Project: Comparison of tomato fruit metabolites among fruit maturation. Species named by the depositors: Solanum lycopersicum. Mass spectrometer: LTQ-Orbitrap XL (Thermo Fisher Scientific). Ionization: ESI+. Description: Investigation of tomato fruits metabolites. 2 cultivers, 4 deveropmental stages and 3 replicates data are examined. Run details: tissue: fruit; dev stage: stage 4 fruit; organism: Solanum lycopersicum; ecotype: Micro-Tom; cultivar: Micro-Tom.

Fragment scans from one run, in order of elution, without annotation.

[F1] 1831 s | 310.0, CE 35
+++ (20-100%): 263.8, 291.8, 292.8
++ (5-20%): 180.8, 187.8, 251.0, 261.8, 264.9, 267.3, 283.7

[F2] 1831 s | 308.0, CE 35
+++ (20-100%): 289.8, 290.8
++ (5-20%): 266.8

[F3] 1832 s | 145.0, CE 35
+++ (20-100%): 144.5
+ (0-5%): 145.5

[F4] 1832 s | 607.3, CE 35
+++ (20-100%): 606.9

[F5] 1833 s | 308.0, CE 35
+++ (20-100%): 248.0, 265.2, 271.8
++ (5-20%): 248.8

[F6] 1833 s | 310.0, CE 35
+++ (20-100%): 291.7, 303.4
++ (5-20%): 135.0, 263.1, 264.1
+ (0-5%): 135.8, 235.9

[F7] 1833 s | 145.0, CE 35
+++ (20-100%): 144.6

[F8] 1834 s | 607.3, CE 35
+++ (20-100%): 606.9

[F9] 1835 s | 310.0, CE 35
+++ (20-100%): 291.7, 293.0, 294.0
++ (5-20%): 198.9, 237.8, 249.9, 291.1

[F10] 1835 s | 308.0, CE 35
+++ (20-100%): 263.8, 266.7, 290.8
++ (5-20%): 203.8, 244.8

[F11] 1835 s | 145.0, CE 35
+++ (20-100%): 144.6

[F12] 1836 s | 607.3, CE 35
+++ (20-100%): 606.9

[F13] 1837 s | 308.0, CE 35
+++ (20-100%): 307.6
+ (0-5%): 154.8, 243.8, 248.0, 262.1, 272.8, 279.7, 289.8, 290.8, 295.2

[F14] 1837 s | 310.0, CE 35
+++ (20-100%): 263.7, 289.3, 292.9
++ (5-20%): 251.9, 268.3, 273.7, 281.7, 296.9

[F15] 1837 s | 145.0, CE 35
+++ (20-100%): 144.6

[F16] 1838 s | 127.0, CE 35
+++ (20-100%): 126.5
+ (0-5%): 127.5

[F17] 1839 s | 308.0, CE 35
+++ (20-100%): 247.9, 289.8, 290.7
++ (5-20%): 265.7, 266.7

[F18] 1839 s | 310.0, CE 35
+++ (20-100%): 291.8
++ (5-20%): 212.8, 251.7, 274.9, 281.0, 288.3, 292.9
+ (0-5%): 215.0

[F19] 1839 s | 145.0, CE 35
+++ (20-100%): 144.5

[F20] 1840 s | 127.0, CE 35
+++ (20-100%): 126.6

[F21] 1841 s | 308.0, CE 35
+++ (20-100%): 272.7, 289.8, 290.8
++ (5-20%): 248.8

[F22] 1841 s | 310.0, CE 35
+++ (20-100%): 249.8, 267.8, 268.8, 281.8, 307.0
++ (5-20%): 267.2, 273.1, 279.7, 282.7
+ (0-5%): 265.0

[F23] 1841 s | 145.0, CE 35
+++ (20-100%): 144.5

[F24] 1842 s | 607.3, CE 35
+++ (20-100%): 606.8

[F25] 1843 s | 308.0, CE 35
+++ (20-100%): 248.7, 265.8

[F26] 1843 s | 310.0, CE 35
+++ (20-100%): 281.9, 291.7
++ (5-20%): 218.0, 251.7, 266.8, 283.0, 292.8
+ (0-5%): 274.7

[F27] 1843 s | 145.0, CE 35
+++ (20-100%): 105.9, 131.8

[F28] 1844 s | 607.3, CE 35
+++ (20-100%): 606.9

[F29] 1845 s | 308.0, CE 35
+++ (20-100%): 262.9, 264.9, 272.3, 289.8
++ (5-20%): 235.9, 259.0, 289.2

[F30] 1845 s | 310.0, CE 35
+++ (20-100%): 291.7, 292.7
++ (5-20%): 249.7, 267.8, 300.2

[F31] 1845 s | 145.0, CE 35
+++ (20-100%): 144.5

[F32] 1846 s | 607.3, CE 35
+++ (20-100%): 606.9

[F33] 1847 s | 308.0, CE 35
+++ (20-100%): 290.7
++ (5-20%): 247.9, 279.7
+ (0-5%): 249.0

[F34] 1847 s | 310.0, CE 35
+++ (20-100%): 291.9, 292.8
++ (5-20%): 251.9, 279.9, 282.0, 286.2, 291.2
+ (0-5%): 290.0

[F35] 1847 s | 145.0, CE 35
+++ (20-100%): 144.5
+ (0-5%): 145.5

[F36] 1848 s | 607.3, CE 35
+++ (20-100%): 606.9

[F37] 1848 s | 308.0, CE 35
+++ (20-100%): 271.9, 272.8, 279.7, 289.8
++ (5-20%): 153.8, 265.8, 280.7, 282.8, 290.8

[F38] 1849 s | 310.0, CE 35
+++ (20-100%): 263.8, 292.9, 294.7
++ (5-20%): 164.8, 268.7, 288.7

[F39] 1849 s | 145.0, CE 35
+++ (20-100%): 144.6

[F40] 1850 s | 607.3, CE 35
+++ (20-100%): 606.9

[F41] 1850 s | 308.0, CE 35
+++ (20-100%): 159.8, 248.8, 289.7, 290.8
++ (5-20%): 188.9, 201.9, 279.3, 288.8

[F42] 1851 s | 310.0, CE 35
+++ (20-100%): 249.8, 281.8, 292.7
++ (5-20%): 279.7, 282.8, 286.3

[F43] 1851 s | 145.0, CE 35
+++ (20-100%): 144.6

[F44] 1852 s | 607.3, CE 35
+++ (20-100%): 606.9

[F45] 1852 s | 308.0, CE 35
+++ (20-100%): 266.7, 272.3, 279.8, 287.7, 289.8
++ (5-20%): 139.0, 231.8, 246.7, 298.9

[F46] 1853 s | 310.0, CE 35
+++ (20-100%): 252.1, 291.7, 292.9
++ (5-20%): 281.9

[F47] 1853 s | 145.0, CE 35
+++ (20-100%): 144.6

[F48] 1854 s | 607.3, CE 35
+++ (20-100%): 606.9

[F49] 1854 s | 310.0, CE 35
+++ (20-100%): 287.1, 291.7
++ (5-20%): 123.9, 206.9, 267.8, 268.8, 274.3, 289.2

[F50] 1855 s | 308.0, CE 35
+++ (20-100%): 247.7, 271.8, 279.8
++ (5-20%): 281.8

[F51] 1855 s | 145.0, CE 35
+++ (20-100%): 143.0

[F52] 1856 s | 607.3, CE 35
+++ (20-100%): 606.9

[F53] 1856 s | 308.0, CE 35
+++ (20-100%): 272.8, 289.9, 290.8
++ (5-20%): 96.1, 266.7

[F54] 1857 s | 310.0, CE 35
+++ (20-100%): 187.9, 209.9, 251.9, 264.0, 275.0

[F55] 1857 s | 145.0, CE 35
+++ (20-100%): 144.5

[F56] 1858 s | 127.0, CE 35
+++ (20-100%): 108.9

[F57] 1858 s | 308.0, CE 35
+++ (20-100%): 179.9, 279.7, 289.7, 290.7
++ (5-20%): 140.8, 232.0, 248.7, 261.7, 263.1

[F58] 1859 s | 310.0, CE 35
+++ (20-100%): 291.7, 292.9
++ (5-20%): 267.7, 301.2

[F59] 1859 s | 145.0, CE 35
+++ (20-100%): 131.8

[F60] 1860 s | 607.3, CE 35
+++ (20-100%): 606.9
